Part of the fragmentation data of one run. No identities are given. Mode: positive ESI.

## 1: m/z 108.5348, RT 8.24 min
86.000   27, 87.002   100, 96.010   35, 98.012   26

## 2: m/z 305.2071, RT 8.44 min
111.119   100, 135.003   15, 137.062   21, 170.143   16, 180.869   10, 188.964   14, 206.990   9, 207.069   13, 223.116   9, 233.035   14, 242.901   16, 254.995   17, 268.067   11, 274.955   11, 281.872   16, 303.094   21

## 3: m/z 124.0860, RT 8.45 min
84.958   30, 102.965   8, 116.974   10, 120.853   9, 124.085   100

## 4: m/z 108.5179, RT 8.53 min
77.000   9, 87.003   100, 95.022   11, 96.008   58, 97.009   15, 97.991   9, 98.010   12, 99.949   13

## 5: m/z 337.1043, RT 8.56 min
135.007   6, 191.170   8, 205.073   8, 217.075   11, 239.167   5, 245.181   16, 301.036   11, 312.350   9, 313.012   6, 323.147   8, 325.275   7, 329.095   8, 331.230   8, 335.131   12, 337.103   100

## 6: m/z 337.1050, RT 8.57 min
95.081   13, 137.002   8, 138.100   14, 158.994   11, 173.119   11, 227.135   13, 242.905   9, 258.876   9, 271.889   9, 296.331   5, 301.085   10, 310.903   10, 316.208   13, 329.960   14, 335.166   7, 337.102   100

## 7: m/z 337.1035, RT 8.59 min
123.119   10, 147.108   10, 149.055   7, 178.946   12, 239.024   11, 253.990   10, 264.946   13, 283.251   14, 296.332   14, 306.051   11, 306.991   14, 315.210   10, 321.198   8, 321.276   10, 324.056   8, 334.918   13, 335.199   14, 337.102   100

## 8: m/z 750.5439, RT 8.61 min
121.103   15, 184.074   100, 269.236   14, 361.275   62, 362.280   25, 387.292   16, 390.284   17, 605.553   36, 606.555   15, 607.551   14, 609.523   25, 610.521   20, 611.538   13, 613.575   12, 747.565   17, 747.612   14, 748.620   68, 750.549   64

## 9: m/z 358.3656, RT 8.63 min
149.057   4, 172.131   4, 184.072   4, 195.948   4, 206.077   4, 222.893   3, 260.877   3, 265.274   3, 297.878   3, 316.910   6, 316.933   5, 321.985   6, 324.132   4, 332.968   5, 340.316   3, 340.358   20, 356.318   5, 358.363   100

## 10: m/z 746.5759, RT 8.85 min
123.111   3, 124.995   4, 168.042   3, 184.073   100, 185.081   9, 308.290   6, 361.281   7, 366.187   3, 387.286   6, 603.537   5, 605.477   4, 605.546   27, 606.509   3, 606.554   10, 607.556   3, 609.524   6, 743.574   6, 744.590   30

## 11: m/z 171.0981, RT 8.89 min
85.946   5, 142.119   6, 151.152   5, 154.943   7, 171.097   100

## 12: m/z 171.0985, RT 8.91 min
130.043   4, 130.965   3, 131.936   5, 154.110   7, 155.971   5, 159.040   5, 162.007   7, 171.097   100

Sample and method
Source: Homo sapiens
Instrument: maXis
Method: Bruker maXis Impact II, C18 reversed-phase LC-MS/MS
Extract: ethyl acetate and methanol
Material: sputum
Clinical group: cystic fibrosis
Dataset: Longitudinal CF Sputum Samples
